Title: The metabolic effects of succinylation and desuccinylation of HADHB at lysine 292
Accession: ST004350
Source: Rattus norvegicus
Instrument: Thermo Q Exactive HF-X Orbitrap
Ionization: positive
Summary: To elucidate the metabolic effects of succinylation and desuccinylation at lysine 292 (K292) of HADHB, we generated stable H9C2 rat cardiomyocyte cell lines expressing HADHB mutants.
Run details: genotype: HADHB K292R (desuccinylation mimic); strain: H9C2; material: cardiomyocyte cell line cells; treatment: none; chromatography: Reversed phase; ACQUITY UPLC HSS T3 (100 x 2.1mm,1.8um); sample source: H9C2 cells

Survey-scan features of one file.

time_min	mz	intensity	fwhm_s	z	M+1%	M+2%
0.73	212.8396	1.8e7	5	-	-	-
0.73	606.5701	1.7e7	4	-	-	-
0.73	394.7855	1.7e7	4	-	-	-
0.73	608.5640	1.4e7	4	-	-	-
0.73	340.8223	1.4e7	4	-	-	-
0.73	142.9005	1.4e7	5	-	-	-
0.73	454.7399	1.3e7	11	-	-	-
0.73	112.8959	1.2e7	5	-	-	-
0.73	664.5260	1.1e7	4	-	-	-
0.73	564.5820	1.1e7	4	-	-	-
0.73	506.6245	1.1e7	4	-	-	-
0.73	604.5694	1.1e7	4	-	-	-
0.73	690.5517	9.8e6	4	-	-	-
0.74	256.8198	1.3e8	5	-	-	-
0.74	254.8234	1.0e8	5	-	-	-
0.74	96.9224	7.7e7	12	-	-	-
0.74	258.8174	6.7e7	5	-	-	-
0.74	372.7368	5.5e7	5	-	-	-
0.74	312.7813	4.5e7	5	-	-	-
0.74	374.7342	4.5e7	5	-	-	-
0.74	430.6960	4.2e7	5	-	-	-
0.74	432.6938	4.2e7	5	-	-	-
0.74	272.7955	3.2e7	4	-	-	-
0.74	490.6515	3.0e7	4	-	-	-
0.74	370.7402	2.8e7	5	-	-	-
0.74	98.9194	2.7e7	12	-	-	-
0.74	270.7970	2.2e7	5	-	-	-
0.74	330.7535	2.1e7	4	-	-	-
0.74	318.7747	1.8e7	4	-	-	-
0.74	388.7108	1.8e7	4	-	-	-
0.74	274.7920	1.8e7	4	-	-	-
0.74	446.6716	1.6e7	4	-	-	-
0.74	390.7085	1.6e7	5	-	-	-
0.74	332.7515	1.5e7	4	-	-	-
0.74	546.6138	1.4e7	5	-	-	-
0.74	448.6698	1.4e7	5	-	-	-
0.74	550.6119	1.4e7	4	-	-	-
0.74	398.7823	1.2e7	4	-	-	-
0.74	328.7571	1.2e7	4	-	-	-
0.74	486.6565	1.0e7	4	-	-	-
0.74	504.6287	1.0e7	4	-	-	-
0.74	450.6659	1.0e7	4	-	-	-
0.74	452.7413	1.0e7	4	-	-	-
0.76	261.0873	1.4e8	4	1	9	4
0.76	283.0700	4.0e7	5	1	10	-
0.76	260.8158	1.3e7	5	-	-	-
0.77	132.0772	5.4e8	2	1	4	1
0.77	104.1075	1.8e8	3	1	5	-
0.77	154.0587	7.0e7	4	1	4	3
0.77	137.0711	6.0e7	3	-	-	-
0.77	203.0523	2.6e7	5	1	7	-
0.77	136.0483	2.5e7	4	-	-	-
0.77	406.1320	2.1e7	4	-	-	-
0.77	192.0239	1.5e7	7	-	-	-
0.77	176.0409	9.8e6	4	-	-	-
0.78	116.0712	1.1e8	3	-	-	-
0.78	138.0523	2.2e7	4	-	-	-
0.78	218.1383	1.4e7	2	-	-	-
0.78	114.0665	1.4e7	3	-	-	-
0.78	160.0344	1.2e7	4	-	-	-
0.79	118.0866	4.5e7	3	1	7	-
0.79	330.0735	2.2e7	4	-	-	-
0.79	352.0553	1.6e7	3	-	-	-
0.79	153.0771	1.5e7	4	-	-	-
0.79	374.0381	1.4e7	4	-	-	-
0.79	162.0505	1.4e7	4	-	-	-
0.79	174.0142	1.4e7	4	-	-	-
0.79	182.0812	1.0e7	4	-	-	-
0.81	121.9745	2.3e7	14	-	-	-
0.81	139.1462	1.6e7	5	-	-	-
0.81	176.0664	1.2e7	4	-	-	-
0.82	104.9928	4.5e8	7	1	2	-
0.82	186.9960	1.3e8	4	1	5	-
0.82	244.9539	1.0e8	6	1	4	30
0.82	220.9090	8.7e7	10	1	3	65
0.82	162.9511	6.2e7	7	-	-	-
0.82	268.9979	4.6e7	4	1	7	-
0.82	146.0187	2.4e7	6	-	-	-
0.82	302.9120	2.4e7	6	-	-	-
0.82	304.9104	1.6e7	6	-	-	-
0.82	362.8691	1.5e7	7	-	-	-
0.82	420.8309	1.4e7	7	-	-	-
0.82	236.8840	1.4e7	7	-	-	-
0.82	326.9575	1.2e7	4	-	-	-
0.82	120.9663	1.0e7	6	-	-	-
0.82	246.9330	1.0e7	7	-	-	-
0.82	478.7891	9.8e6	7	-	-	-
0.83	135.0031	5.8e7	5	1	4	-
0.83	164.9473	1.9e7	8	-	-	-
0.83	360.8723	1.4e7	7	-	-	-
0.83	418.8286	1.3e7	7	-	-	-
0.83	260.9288	1.0e7	5	-	-	-
0.87	80.9485	2.7e8	4	-	-	-
0.87	158.1655	1.7e7	7	1	12	-
0.88	456.7188	1.3e7	7	-	-	-
0.89	105.0425	4.9e7	13	-	-	-
0.90	227.1261	1.6e7	14	1	11	-
0.92	84.0812	1.1e7	6	-	-	-
0.94	146.1655	4.3e8	5	1	8	-
0.94	261.0874	1.6e8	3	1	9	4
